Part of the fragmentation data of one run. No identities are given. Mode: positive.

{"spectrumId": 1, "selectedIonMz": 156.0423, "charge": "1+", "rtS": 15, "peak_mz": [74.097, 75.100, 96.922, 96.969, 98.919, 110.071, 112.052, 130.063, 131.067, 156.042], "RelativeIntensity": [18, 1, 1, 2, 1, 7, 2, 13, 1, 100]}

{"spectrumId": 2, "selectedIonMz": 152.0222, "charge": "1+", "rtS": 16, "peak_mz": [82.945, 100.024, 102.022, 105.003, 128.019, 129.020, 130.017, 136.048, 146.030, 152.022], "RelativeIntensity": [8, 18, 7, 11, 39, 11, 16, 100, 8, 21]}

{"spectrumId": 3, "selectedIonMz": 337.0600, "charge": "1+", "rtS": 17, "peak_mz": [80.948, 82.945, 96.922, 132.003, 140.068, 162.050, 203.077, 204.024, 279.055, 337.061], "RelativeIntensity": [29, 20, 48, 17, 16, 11, 14, 28, 15, 100]}

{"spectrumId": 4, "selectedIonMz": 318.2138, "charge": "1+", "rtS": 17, "peak_mz": [80.948, 134.019, 135.003, 138.906, 140.068, 144.102, 145.105, 175.119, 191.040, 203.053], "RelativeIntensity": [33, 6, 15, 6, 10, 100, 9, 26, 6, 23]}

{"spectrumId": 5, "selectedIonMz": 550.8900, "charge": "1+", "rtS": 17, "peak_mz": [80.948, 96.922, 112.896, 114.893, 135.003, 191.040, 403.007, 418.982, 476.941, 478.938], "RelativeIntensity": [62, 59, 100, 49, 37, 26, 54, 46, 37, 29]}

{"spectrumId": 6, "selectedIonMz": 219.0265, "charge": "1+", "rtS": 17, "peak_mz": [80.948, 82.945, 85.028, 90.977, 144.102, 159.050, 160.034, 162.050, 177.061, 203.055], "RelativeIntensity": [12, 100, 20, 39, 75, 12, 12, 76, 17, 6]}

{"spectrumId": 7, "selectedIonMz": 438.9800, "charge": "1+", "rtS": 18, "peak_mz": [62.982, 80.948, 96.922, 112.896, 135.003, 199.990, 207.014, 381.024, 403.007, 404.010], "RelativeIntensity": [4, 11, 3, 3, 4, 5, 4, 14, 100, 11]}

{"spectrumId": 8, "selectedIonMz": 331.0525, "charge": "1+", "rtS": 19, "peak_mz": [56.965, 96.922, 199.075, 211.069, 225.054, 243.065, 269.043, 287.054, 305.064, 331.053], "RelativeIntensity": [6, 5, 5, 4, 13, 15, 7, 20, 7, 100]}

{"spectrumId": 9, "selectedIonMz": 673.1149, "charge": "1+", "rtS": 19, "peak_mz": [199.991, 204.025, 279.056, 315.079, 316.082, 337.061, 338.064, 381.025, 382.028, 673.115], "RelativeIntensity": [8, 9, 5, 69, 9, 100, 12, 35, 5, 5]}

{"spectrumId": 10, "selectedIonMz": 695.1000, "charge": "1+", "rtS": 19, "peak_mz": [112.896, 199.991, 204.024, 269.048, 315.080, 337.061, 359.043, 360.047, 403.007, 695.096], "RelativeIntensity": [11, 8, 13, 23, 46, 57, 100, 12, 25, 13]}

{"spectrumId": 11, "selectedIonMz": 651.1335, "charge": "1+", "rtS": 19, "peak_mz": [182.042, 199.991, 257.074, 269.048, 287.058, 315.079, 316.082, 317.084, 359.043, 360.046], "RelativeIntensity": [3, 2, 1, 6, 3, 100, 13, 2, 46, 6]}

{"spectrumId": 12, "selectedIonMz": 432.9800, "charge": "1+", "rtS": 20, "peak_mz": [135.003, 140.068, 204.024, 315.079, 337.061, 359.043, 375.017, 396.999, 398.002, 398.999], "RelativeIntensity": [7, 4, 5, 8, 44, 7, 3, 100, 13, 6]}

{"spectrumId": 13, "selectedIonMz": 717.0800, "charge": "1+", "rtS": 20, "peak_mz": [112.896, 199.991, 203.080, 269.048, 315.079, 337.067, 359.043, 381.025, 403.008, 717.080], "RelativeIntensity": [16, 27, 13, 14, 100, 14, 45, 49, 22, 17]}

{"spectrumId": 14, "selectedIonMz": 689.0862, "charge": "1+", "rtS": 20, "peak_mz": [182.045, 315.044, 315.079, 316.083, 331.053, 337.061, 353.035, 354.039, 355.034, 396.998], "RelativeIntensity": [4, 5, 97, 10, 6, 11, 100, 12, 5, 31]}

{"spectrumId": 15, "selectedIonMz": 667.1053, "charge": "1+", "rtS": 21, "peak_mz": [285.026, 315.027, 315.079, 316.082, 331.053, 332.057, 353.034, 375.015, 376.019, 377.016], "RelativeIntensity": [2, 2, 53, 7, 17, 2, 3, 100, 12, 6]}

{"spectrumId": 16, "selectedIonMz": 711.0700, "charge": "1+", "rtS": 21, "peak_mz": [176.068, 315.079, 316.088, 331.058, 337.061, 353.035, 354.040, 359.049, 375.017, 418.989], "RelativeIntensity": [9, 100, 12, 9, 55, 62, 7, 16, 63, 15]}

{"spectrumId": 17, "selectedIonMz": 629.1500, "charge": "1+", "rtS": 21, "peak_mz": [132.003, 203.077, 204.024, 221.087, 247.066, 279.056, 315.079, 316.082, 337.061, 338.064], "RelativeIntensity": [2, 3, 6, 2, 2, 3, 14, 2, 100, 13]}

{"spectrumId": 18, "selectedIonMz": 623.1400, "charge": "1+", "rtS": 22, "peak_mz": [225.054, 243.065, 261.075, 269.044, 287.054, 305.064, 315.079, 331.044, 332.047, 349.056], "RelativeIntensity": [15, 18, 6, 8, 37, 15, 7, 100, 13, 5]}

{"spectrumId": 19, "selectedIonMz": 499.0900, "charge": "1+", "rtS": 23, "peak_mz": [239.009, 251.984, 264.988, 280.012, 324.001, 325.010, 353.027, 367.991, 369.005, 381.025], "RelativeIntensity": [16, 11, 45, 15, 100, 14, 17, 29, 10, 18]}

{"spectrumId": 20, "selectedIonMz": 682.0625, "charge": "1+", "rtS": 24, "peak_mz": [100.115, 114.894, 182.044, 301.996, 315.079, 316.083, 345.987, 389.979, 390.992, 456.055], "RelativeIntensity": [2, 2, 2, 2, 100, 16, 3, 7, 12, 2]}

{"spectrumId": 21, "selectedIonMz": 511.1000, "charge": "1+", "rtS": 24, "peak_mz": [225.058, 243.065, 272.084, 287.054, 302.024, 305.070, 331.044, 337.061, 346.015, 381.030], "RelativeIntensity": [15, 26, 15, 49, 18, 15, 100, 23, 15, 19]}

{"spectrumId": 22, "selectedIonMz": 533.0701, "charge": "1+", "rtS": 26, "peak_mz": [210.053, 222.044, 239.012, 264.988, 324.001, 325.004, 353.033, 367.991, 369.005, 369.111], "RelativeIntensity": [14, 26, 14, 50, 100, 17, 11, 31, 13, 31]}

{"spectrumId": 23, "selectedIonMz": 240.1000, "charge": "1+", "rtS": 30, "peak_mz": [57.071, 84.081, 112.038, 120.012, 151.985, 172.953, 178.055, 222.046, 224.091, 240.102], "RelativeIntensity": [1, 1, 2, 1, 2, 1, 1, 2, 2, 100]}

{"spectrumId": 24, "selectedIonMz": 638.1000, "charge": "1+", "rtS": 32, "peak_mz": [132.066, 160.060, 161.065, 189.896, 247.905, 293.097, 294.103, 299.807, 511.578, 555.659], "RelativeIntensity": [26, 100, 5, 4, 4, 80, 15, 5, 5, 5]}

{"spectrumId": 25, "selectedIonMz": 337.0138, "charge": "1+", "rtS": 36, "peak_mz": [132.005, 142.000, 197.079, 204.027, 215.087, 267.045, 268.051, 285.060, 293.029, 311.035], "RelativeIntensity": [21, 26, 54, 28, 100, 97, 27, 18, 21, 38]}

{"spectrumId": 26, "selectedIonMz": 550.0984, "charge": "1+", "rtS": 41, "peak_mz": [112.100, 146.060, 188.071, 189.074, 205.097, 206.101, 249.065, 302.019, 346.010, 347.023], "RelativeIntensity": [7, 15, 100, 12, 32, 5, 3, 8, 9, 4]}

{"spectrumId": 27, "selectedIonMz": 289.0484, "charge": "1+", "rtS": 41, "peak_mz": [192.033, 215.050, 217.064, 235.075, 243.047, 261.028, 261.054, 262.058, 279.064, 280.068], "RelativeIntensity": [10, 6, 16, 8, 7, 5, 100, 16, 34, 6]}

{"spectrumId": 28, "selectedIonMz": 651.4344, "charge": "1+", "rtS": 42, "peak_mz": [188.072, 217.067, 261.054, 262.062, 279.069, 316.064, 430.113, 447.133, 448.143, 460.156], "RelativeIntensity": [8, 9, 100, 18, 25, 5, 8, 55, 9, 5]}

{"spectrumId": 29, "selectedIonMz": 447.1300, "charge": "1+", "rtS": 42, "peak_mz": [188.073, 192.034, 217.065, 235.078, 243.048, 261.054, 262.057, 279.065, 402.119, 447.133], "RelativeIntensity": [10, 6, 13, 9, 7, 100, 14, 34, 9, 15]}

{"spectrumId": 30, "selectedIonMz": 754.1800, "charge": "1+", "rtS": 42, "peak_mz": [112.100, 117.083, 146.062, 188.071, 189.076, 205.097, 206.103, 302.024, 346.010, 347.017], "RelativeIntensity": [2, 2, 11, 100, 9, 61, 5, 12, 24, 3]}

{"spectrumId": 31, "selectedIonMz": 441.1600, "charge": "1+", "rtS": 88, "peak_mz": [97.906, 102.093, 197.878, 298.766, 321.126, 395.159, 396.169], "RelativeIntensity": [4, 5, 5, 5, 11, 100, 26]}

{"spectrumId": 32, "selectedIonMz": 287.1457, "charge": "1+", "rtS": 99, "peak_mz": [84.960, 86.097, 90.972, 90.977, 116.952, 237.911, 263.907, 265.902, 287.146], "RelativeIntensity": [3, 6, 3, 18, 3, 3, 6, 3, 100]}

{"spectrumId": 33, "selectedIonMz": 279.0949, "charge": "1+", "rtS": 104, "peak_mz": [124.087, 149.025, 156.013, 204.047, 213.926, 215.082, 243.076, 244.083, 261.086, 279.092], "RelativeIntensity": [21, 37, 23, 49, 16, 58, 100, 17, 37, 52]}

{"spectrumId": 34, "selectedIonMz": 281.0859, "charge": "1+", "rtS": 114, "peak_mz": [108.044, 124.087, 125.091, 156.011, 157.015, 158.007, 204.044, 205.047, 206.039, 281.086], "RelativeIntensity": [42, 92, 35, 29, 28, 44, 65, 68, 100, 84]}

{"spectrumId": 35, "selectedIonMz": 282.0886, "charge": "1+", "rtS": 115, "peak_mz": [92.049, 108.044, 124.087, 125.091, 158.007, 159.010, 205.047, 206.039, 207.043, 282.089], "RelativeIntensity": [14, 33, 69, 19, 45, 9, 13, 100, 22, 44]}

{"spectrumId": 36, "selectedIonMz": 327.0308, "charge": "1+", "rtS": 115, "peak_mz": [181.017, 199.028, 217.042, 244.979, 262.989, 263.904, 263.992, 280.999, 286.005, 304.015], "RelativeIntensity": [36, 95, 14, 10, 100, 11, 13, 82, 21, 16]}

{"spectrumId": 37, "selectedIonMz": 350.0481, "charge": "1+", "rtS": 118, "peak_mz": [181.017, 199.028, 217.040, 244.981, 262.989, 263.996, 280.999, 282.006, 286.010, 304.019], "RelativeIntensity": [41, 81, 7, 8, 88, 7, 100, 6, 20, 14]}

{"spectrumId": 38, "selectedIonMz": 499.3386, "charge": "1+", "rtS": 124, "peak_mz": [62.915, 66.911, 81.071, 84.081, 100.076, 102.091, 198.149, 199.152, 499.339], "RelativeIntensity": [2, 2, 8, 3, 22, 73, 100, 15, 30]}

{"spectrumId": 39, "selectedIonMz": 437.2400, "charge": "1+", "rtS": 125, "peak_mz": [84.045, 84.081, 94.080, 110.072, 120.082, 220.110, 235.159, 248.132, 283.188, 437.236], "RelativeIntensity": [6, 5, 4, 5, 9, 15, 8, 6, 5, 100]}

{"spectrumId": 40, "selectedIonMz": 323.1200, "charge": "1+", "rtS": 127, "peak_mz": [123.118, 127.908, 143.095, 145.051, 187.127, 200.883, 202.111, 237.004, 265.984, 323.122], "RelativeIntensity": [2, 1, 2, 1, 1, 1, 5, 1, 4, 100]}

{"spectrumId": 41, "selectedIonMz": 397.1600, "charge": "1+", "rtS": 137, "peak_mz": [361.183, 362.189, 397.160], "RelativeIntensity": [4, 1, 100]}

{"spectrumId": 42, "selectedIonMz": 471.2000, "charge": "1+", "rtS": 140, "peak_mz": [108.044, 113.022, 156.079, 311.079, 353.097, 435.220, 436.223, 471.197], "RelativeIntensity": [2, 1, 2, 2, 1, 6, 1, 100]}

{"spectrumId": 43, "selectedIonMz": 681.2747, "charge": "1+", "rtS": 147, "peak_mz": [110.072, 152.073, 224.109, 225.106, 266.121, 267.117, 285.122, 286.130, 429.164, 430.174], "RelativeIntensity": [22, 80, 14, 7, 7, 30, 100, 23, 60, 17]}

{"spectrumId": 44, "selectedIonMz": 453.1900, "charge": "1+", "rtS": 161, "peak_mz": [86.097, 96.005, 104.108, 115.040, 184.077, 288.326, 291.102, 349.334, 413.274, 453.187], "RelativeIntensity": [4, 4, 4, 5, 3, 4, 4, 3, 7, 100]}

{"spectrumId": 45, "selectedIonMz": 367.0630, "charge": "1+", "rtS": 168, "peak_mz": [182.998, 201.007, 219.020, 264.970, 264.993, 321.031, 324.005, 339.042, 340.051, 344.051], "RelativeIntensity": [9, 54, 17, 13, 8, 100, 7, 59, 6, 7]}

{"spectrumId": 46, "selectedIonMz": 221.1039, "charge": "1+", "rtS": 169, "peak_mz": [72.081, 90.977, 174.984, 176.981, 177.009, 193.043, 194.994, 198.004, 199.997, 205.134], "RelativeIntensity": [8, 41, 33, 82, 4, 5, 18, 17, 100, 8]}

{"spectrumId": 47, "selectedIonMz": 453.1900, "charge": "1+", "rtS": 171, "peak_mz": [209.426, 223.884, 323.420, 399.435, 453.185], "RelativeIntensity": [4, 3, 3, 4, 100]}

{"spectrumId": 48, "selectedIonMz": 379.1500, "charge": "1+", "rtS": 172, "peak_mz": [64.884, 79.881, 147.114, 169.939, 233.193, 350.944, 379.148], "RelativeIntensity": [3, 3, 5, 3, 12, 4, 100]}

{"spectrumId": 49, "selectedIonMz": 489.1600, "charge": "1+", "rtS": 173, "peak_mz": [67.009, 96.021, 102.091, 118.144, 123.118, 358.984, 417.313, 422.019, 453.192, 489.164], "RelativeIntensity": [4, 5, 47, 4, 6, 5, 5, 5, 5, 100]}

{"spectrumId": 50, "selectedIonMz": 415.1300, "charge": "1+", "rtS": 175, "peak_mz": [307.122, 347.860, 365.872, 375.860, 393.869, 415.126], "RelativeIntensity": [3, 8, 3, 14, 4, 100]}

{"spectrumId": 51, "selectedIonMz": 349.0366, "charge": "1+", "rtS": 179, "peak_mz": [156.012, 156.078, 271.816, 295.206, 301.217, 311.084, 330.053, 331.232, 333.068, 349.036], "RelativeIntensity": [10, 9, 6, 8, 10, 22, 53, 7, 30, 100]}

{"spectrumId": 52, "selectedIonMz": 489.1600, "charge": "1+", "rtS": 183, "peak_mz": [118.944, 270.268, 314.024, 345.193, 445.125, 485.844, 489.162], "RelativeIntensity": [2, 2, 2, 3, 2, 3, 100]}

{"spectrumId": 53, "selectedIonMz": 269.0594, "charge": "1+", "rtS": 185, "peak_mz": [56.966, 69.071, 73.029, 223.904, 228.036, 228.235, 246.020, 246.043, 247.051, 264.053], "RelativeIntensity": [5, 4, 4, 3, 6, 4, 5, 100, 15, 27]}

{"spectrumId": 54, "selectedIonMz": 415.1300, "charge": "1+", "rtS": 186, "peak_mz": [89.060, 160.933, 181.088, 299.142, 347.865, 365.871, 373.693, 375.859, 393.869, 415.126], "RelativeIntensity": [4, 2, 3, 5, 10, 4, 3, 11, 5, 100]}

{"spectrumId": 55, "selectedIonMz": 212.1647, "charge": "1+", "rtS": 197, "peak_mz": [88.076, 88.953, 109.102, 121.101, 137.096, 149.132, 166.159, 177.130, 195.138, 212.168], "RelativeIntensity": [100, 43, 39, 56, 78, 79, 47, 42, 54, 50]}

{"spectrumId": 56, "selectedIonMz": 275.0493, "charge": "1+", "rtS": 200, "peak_mz": [86.007, 99.988, 117.998, 132.011, 144.044, 145.048, 211.928, 211.986, 229.939, 275.052], "RelativeIntensity": [5, 4, 2, 16, 100, 12, 7, 2, 5, 6]}

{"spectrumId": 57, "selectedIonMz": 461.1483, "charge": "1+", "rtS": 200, "peak_mz": [112.991, 131.002, 149.012, 225.046, 341.105, 342.109, 397.133, 415.089, 415.142, 416.146], "RelativeIntensity": [10, 11, 6, 4, 34, 9, 6, 4, 100, 29]}

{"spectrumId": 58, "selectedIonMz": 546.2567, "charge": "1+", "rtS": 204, "peak_mz": [151.077, 151.113, 169.087, 197.081, 197.197, 198.085, 237.115, 335.188, 371.190, 457.757], "RelativeIntensity": [2, 2, 2, 100, 2, 16, 3, 3, 7, 2]}

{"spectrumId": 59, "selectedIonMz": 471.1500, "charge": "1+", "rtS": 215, "peak_mz": [62.060, 81.070, 84.081, 102.091, 103.095, 123.117, 124.120, 128.107, 184.170, 471.156], "RelativeIntensity": [5, 5, 3, 100, 5, 14, 2, 4, 3, 5]}

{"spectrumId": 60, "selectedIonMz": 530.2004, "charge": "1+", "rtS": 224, "peak_mz": [154.934, 172.943, 190.953, 195.959, 213.969, 345.174, 407.119, 425.130, 443.141, 444.144], "RelativeIntensity": [10, 40, 31, 28, 22, 8, 13, 34, 100, 25]}

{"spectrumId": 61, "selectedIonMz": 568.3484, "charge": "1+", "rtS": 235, "peak_mz": [100.077, 126.023, 184.076, 321.260, 339.274, 340.277, 356.294, 357.304, 420.336, 478.373], "RelativeIntensity": [10, 9, 30, 16, 31, 7, 100, 30, 6, 6]}

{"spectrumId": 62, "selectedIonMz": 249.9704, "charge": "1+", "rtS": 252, "peak_mz": [81.071, 93.071, 107.086, 121.102, 185.930, 203.938, 208.944, 226.934, 226.954, 227.956], "RelativeIntensity": [4, 11, 4, 8, 26, 61, 59, 4, 100, 15]}

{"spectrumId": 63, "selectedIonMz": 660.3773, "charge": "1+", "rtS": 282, "peak_mz": [86.097, 110.061, 184.073, 214.199, 248.011, 300.239, 339.272, 448.329, 455.407, 478.255], "RelativeIntensity": [13, 4, 100, 3, 3, 3, 6, 13, 3, 3]}

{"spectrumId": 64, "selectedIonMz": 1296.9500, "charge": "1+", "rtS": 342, "peak_mz": [57.071, 67.055, 81.071, 86.096, 146.982, 184.073, 645.485, 646.488, 769.494, 828.568], "RelativeIntensity": [5, 4, 4, 58, 100, 33, 16, 8, 5, 7]}

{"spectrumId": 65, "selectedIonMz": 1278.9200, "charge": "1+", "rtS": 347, "peak_mz": [67.055, 81.071, 86.096, 91.928, 146.982, 184.073, 645.499, 922.840, 1111.081, 1168.775], "RelativeIntensity": [4, 4, 51, 4, 100, 78, 16, 4, 4, 4]}

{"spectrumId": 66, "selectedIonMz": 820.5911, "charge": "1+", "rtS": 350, "peak_mz": [60.082, 86.096, 125.000, 146.982, 162.957, 184.050, 184.073, 185.077], "RelativeIntensity": [2, 18, 5, 14, 2, 3, 100, 5]}

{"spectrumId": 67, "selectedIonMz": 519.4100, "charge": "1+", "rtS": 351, "peak_mz": [81.070, 86.096, 95.086, 104.107, 184.073, 239.161, 240.165, 303.228, 391.357, 519.403], "RelativeIntensity": [4, 5, 3, 18, 12, 100, 15, 14, 4, 10]}

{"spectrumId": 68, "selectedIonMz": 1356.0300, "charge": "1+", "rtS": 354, "peak_mz": [83.058, 86.096, 95.086, 146.982, 184.073, 185.079, 224.263, 257.979, 597.489, 598.489], "RelativeIntensity": [2, 34, 3, 66, 100, 7, 2, 2, 2, 2]}

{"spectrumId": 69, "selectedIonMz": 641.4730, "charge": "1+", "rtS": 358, "peak_mz": [71.040, 81.071, 83.086, 89.060, 215.071, 301.220, 325.216, 361.232, 362.235, 641.472], "RelativeIntensity": [1, 1, 2, 2, 1, 1, 6, 100, 24, 23]}

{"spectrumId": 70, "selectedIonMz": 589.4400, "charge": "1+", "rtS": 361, "peak_mz": [64.063, 71.087, 278.789, 348.805, 527.185, 589.443], "RelativeIntensity": [4, 4, 5, 4, 4, 100]}

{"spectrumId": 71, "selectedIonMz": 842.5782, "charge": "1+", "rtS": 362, "peak_mz": [67.055, 69.071, 81.070, 86.096, 123.119, 125.001, 146.982, 184.073, 511.207], "RelativeIntensity": [5, 2, 3, 43, 2, 3, 40, 100, 2]}

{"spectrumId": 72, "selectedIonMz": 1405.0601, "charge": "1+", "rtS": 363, "peak_mz": [67.055, 69.070, 81.070, 86.096, 146.982, 184.073, 625.523, 749.527, 800.098, 808.595], "RelativeIntensity": [4, 4, 5, 44, 100, 51, 5, 4, 3, 3]}

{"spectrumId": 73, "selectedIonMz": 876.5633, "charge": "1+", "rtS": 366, "peak_mz": [71.086, 81.071, 85.102, 86.096, 125.000, 146.982, 184.073, 185.079, 560.048, 749.507], "RelativeIntensity": [3, 2, 2, 23, 2, 44, 100, 2, 2, 2]}

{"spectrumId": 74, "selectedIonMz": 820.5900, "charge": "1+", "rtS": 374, "peak_mz": [60.081, 71.074, 86.096, 87.100, 95.086, 125.000, 146.982, 162.957, 184.073, 185.077], "RelativeIntensity": [2, 2, 27, 2, 2, 5, 19, 4, 100, 5]}

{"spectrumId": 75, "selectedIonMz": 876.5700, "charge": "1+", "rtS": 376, "peak_mz": [69.070, 81.071, 86.096, 125.001, 146.982, 184.073, 215.181, 569.817, 716.369, 750.523], "RelativeIntensity": [3, 3, 33, 4, 52, 100, 3, 3, 3, 3]}

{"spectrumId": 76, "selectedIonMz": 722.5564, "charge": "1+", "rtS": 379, "peak_mz": [67.055, 86.097, 91.055, 146.983, 184.075, 266.288, 364.266, 390.961, 510.911, 722.554], "RelativeIntensity": [7, 8, 9, 12, 14, 9, 10, 7, 7, 100]}

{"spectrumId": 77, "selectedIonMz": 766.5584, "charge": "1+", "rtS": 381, "peak_mz": [57.034, 57.071, 71.086, 85.102, 86.096, 125.000, 146.982, 184.073, 185.080, 707.503], "RelativeIntensity": [2, 3, 2, 3, 21, 6, 16, 100, 5, 3]}

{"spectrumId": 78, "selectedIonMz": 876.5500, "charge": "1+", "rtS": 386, "peak_mz": [67.055, 81.070, 86.096, 95.086, 135.118, 146.982, 184.073, 185.080, 656.614, 747.663], "RelativeIntensity": [4, 5, 52, 4, 3, 88, 100, 4, 4, 4]}

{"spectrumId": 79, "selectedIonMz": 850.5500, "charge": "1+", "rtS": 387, "peak_mz": [83.086, 86.096, 91.058, 95.086, 146.982, 184.073, 185.079, 599.514, 600.517, 782.582], "RelativeIntensity": [4, 69, 6, 4, 100, 84, 4, 6, 5, 11]}

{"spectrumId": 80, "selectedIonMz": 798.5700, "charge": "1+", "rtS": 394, "peak_mz": [86.096, 125.000, 146.984, 184.050, 184.073, 185.077, 250.256, 264.268, 265.272, 282.284], "RelativeIntensity": [17, 5, 8, 3, 100, 6, 4, 37, 7, 4]}

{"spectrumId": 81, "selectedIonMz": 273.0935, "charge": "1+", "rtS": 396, "peak_mz": [125.022, 178.981, 179.035, 273.094], "RelativeIntensity": [2, 2, 2, 100]}

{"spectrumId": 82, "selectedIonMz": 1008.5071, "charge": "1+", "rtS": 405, "peak_mz": [67.055, 86.096, 105.002, 146.984, 275.937, 397.855, 621.495, 640.414, 831.130, 970.052], "RelativeIntensity": [5, 64, 6, 100, 7, 7, 26, 6, 8, 7]}

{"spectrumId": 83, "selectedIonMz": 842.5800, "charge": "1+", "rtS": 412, "peak_mz": [71.086, 86.096, 146.982, 147.987, 149.965, 184.073, 185.078, 235.831, 479.390, 656.291], "RelativeIntensity": [4, 60, 56, 5, 4, 100, 5, 4, 4, 4]}

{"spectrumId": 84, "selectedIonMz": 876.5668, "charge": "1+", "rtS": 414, "peak_mz": [67.055, 71.073, 81.070, 86.096, 146.982, 184.074, 625.527, 626.528, 808.589, 809.596], "RelativeIntensity": [4, 4, 4, 52, 100, 73, 14, 5, 7, 4]}

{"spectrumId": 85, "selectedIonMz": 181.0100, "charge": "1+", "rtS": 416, "peak_mz": [98.961, 113.964, 116.972, 118.967, 125.974, 131.975, 139.988, 140.996, 141.983, 148.964], "RelativeIntensity": [8, 13, 100, 21, 6, 5, 81, 17, 11, 5]}

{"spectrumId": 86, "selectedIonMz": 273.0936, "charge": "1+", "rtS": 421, "peak_mz": [112.979, 143.101, 150.103, 188.227, 273.094], "RelativeIntensity": [1, 1, 1, 1, 100]}

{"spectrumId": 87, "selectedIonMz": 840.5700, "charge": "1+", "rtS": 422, "peak_mz": [60.081, 67.055, 71.086, 81.070, 86.096, 95.086, 125.001, 146.982, 184.073, 185.079], "RelativeIntensity": [2, 2, 2, 3, 27, 3, 3, 33, 100, 8]}

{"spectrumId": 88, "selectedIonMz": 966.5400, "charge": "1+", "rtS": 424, "peak_mz": [86.096, 146.982, 184.075, 243.730, 647.510, 648.517], "RelativeIntensity": [56, 100, 10, 6, 9, 7]}

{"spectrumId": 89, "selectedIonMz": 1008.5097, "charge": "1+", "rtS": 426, "peak_mz": [57.071, 86.096, 133.025, 146.982, 463.819, 621.495, 622.488, 677.247, 712.060, 804.568], "RelativeIntensity": [4, 47, 4, 100, 4, 16, 8, 5, 5, 5]}

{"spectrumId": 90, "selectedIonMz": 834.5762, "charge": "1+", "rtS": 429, "peak_mz": [57.071, 60.082, 71.086, 86.096, 87.100, 125.000, 146.982, 184.073, 185.077, 651.529], "RelativeIntensity": [2, 2, 2, 26, 2, 4, 30, 100, 6, 3]}

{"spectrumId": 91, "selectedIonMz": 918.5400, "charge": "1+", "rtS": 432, "peak_mz": [71.086, 81.071, 83.086, 86.096, 95.086, 109.102, 146.982, 599.511, 600.515, 782.575], "RelativeIntensity": [3, 4, 4, 43, 5, 3, 100, 13, 5, 5]}

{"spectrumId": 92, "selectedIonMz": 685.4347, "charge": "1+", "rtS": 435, "peak_mz": [73.029, 122.853, 184.075, 230.060, 295.770, 344.055, 403.100, 685.435], "RelativeIntensity": [1, 1, 2, 1, 1, 1, 1, 100]}

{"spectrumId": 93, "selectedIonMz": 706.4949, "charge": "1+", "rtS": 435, "peak_mz": [57.070, 383.140, 439.203, 495.266, 496.269, 551.329, 552.332, 607.391, 608.394, 663.453], "RelativeIntensity": [18, 34, 55, 100, 34, 44, 19, 45, 19, 26]}

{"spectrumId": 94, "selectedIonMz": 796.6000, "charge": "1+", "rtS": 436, "peak_mz": [60.081, 71.074, 86.096, 87.100, 95.086, 125.000, 146.982, 184.073, 185.077, 186.080], "RelativeIntensity": [2, 1, 17, 1, 1, 5, 12, 100, 7, 2]}

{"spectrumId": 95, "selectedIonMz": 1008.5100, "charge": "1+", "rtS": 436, "peak_mz": [86.096, 146.982, 226.143, 300.166, 460.194, 471.508, 621.498, 622.499, 723.517, 804.554], "RelativeIntensity": [62, 100, 6, 5, 6, 6, 21, 11, 6, 8]}

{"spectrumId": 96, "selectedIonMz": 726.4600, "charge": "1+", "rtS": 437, "peak_mz": [63.917, 67.027, 146.984, 184.073, 215.191, 296.705, 685.434, 686.325, 686.437, 687.441], "RelativeIntensity": [1, 1, 2, 12, 2, 2, 100, 3, 54, 11]}

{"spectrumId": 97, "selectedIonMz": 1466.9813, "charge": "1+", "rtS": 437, "peak_mz": [71.086, 86.096, 146.982, 313.275, 621.483, 622.495, 745.499, 746.975, 804.559, 1370.150], "RelativeIntensity": [4, 65, 100, 4, 22, 7, 5, 4, 12, 5]}

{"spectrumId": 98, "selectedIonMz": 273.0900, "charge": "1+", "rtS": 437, "peak_mz": [91.929, 273.094], "RelativeIntensity": [1, 100]}

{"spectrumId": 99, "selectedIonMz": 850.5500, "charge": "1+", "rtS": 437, "peak_mz": [71.086, 81.070, 86.096, 146.982, 184.073, 577.528, 599.505, 723.502, 782.580, 783.578], "RelativeIntensity": [4, 4, 44, 100, 37, 6, 9, 6, 8, 3]}

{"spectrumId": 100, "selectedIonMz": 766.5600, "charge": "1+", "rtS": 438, "peak_mz": [57.071, 71.086, 81.071, 85.102, 86.096, 95.086, 125.001, 146.982, 184.073, 583.486], "RelativeIntensity": [5, 5, 3, 3, 22, 3, 3, 29, 100, 3]}

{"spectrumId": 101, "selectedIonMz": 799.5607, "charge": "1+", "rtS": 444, "peak_mz": [57.071, 60.081, 86.096, 87.100, 104.108, 125.001, 146.982, 184.073, 185.077, 186.080], "RelativeIntensity": [1, 2, 18, 1, 1, 4, 13, 100, 6, 1]}

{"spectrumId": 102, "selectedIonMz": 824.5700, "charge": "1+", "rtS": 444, "peak_mz": [86.096, 125.001, 146.982, 162.958, 164.954, 184.073, 185.079, 211.965, 364.758, 738.313], "RelativeIntensity": [36, 4, 33, 3, 2, 100, 4, 2, 2, 3]}

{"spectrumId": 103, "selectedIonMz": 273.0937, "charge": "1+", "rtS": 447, "peak_mz": [124.969, 150.104, 212.797, 241.056, 256.266, 273.094], "RelativeIntensity": [1, 2, 1, 1, 1, 100]}

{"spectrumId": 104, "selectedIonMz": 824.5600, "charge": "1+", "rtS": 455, "peak_mz": [71.074, 86.096, 125.001, 146.984, 162.957, 184.073, 185.079, 186.080, 635.298, 680.868], "RelativeIntensity": [3, 32, 3, 29, 4, 100, 5, 2, 2, 3]}

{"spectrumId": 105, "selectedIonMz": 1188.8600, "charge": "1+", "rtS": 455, "peak_mz": [57.070, 71.086, 86.096, 95.086, 125.001, 146.982, 184.073, 742.047, 930.146, 1108.167], "RelativeIntensity": [4, 4, 47, 4, 5, 65, 100, 3, 3, 3]}

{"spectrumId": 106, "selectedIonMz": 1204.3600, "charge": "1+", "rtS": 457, "peak_mz": [51.950, 86.096, 139.925, 146.982, 156.168, 184.073, 261.819, 278.250, 378.801, 600.514], "RelativeIntensity": [6, 85, 7, 97, 6, 100, 6, 7, 7, 9]}

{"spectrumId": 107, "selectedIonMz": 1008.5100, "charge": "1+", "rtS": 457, "peak_mz": [86.096, 146.982, 202.166, 209.963, 381.341, 621.491, 673.810, 804.559, 925.775, 939.449], "RelativeIntensity": [62, 100, 7, 6, 7, 12, 6, 8, 8, 7]}

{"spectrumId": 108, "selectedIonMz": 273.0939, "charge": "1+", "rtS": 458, "peak_mz": [51.980, 91.929, 150.104, 200.002, 216.926, 273.094], "RelativeIntensity": [1, 2, 2, 2, 2, 100]}

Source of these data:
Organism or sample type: Homo sapiens
MS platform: Q Exactive
Preparation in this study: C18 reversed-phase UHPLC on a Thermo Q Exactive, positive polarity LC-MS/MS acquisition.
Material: blood plasma
Method: C18 RP-UHPLC, positive mode, Q Exactive
Data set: ONR HumanStudy
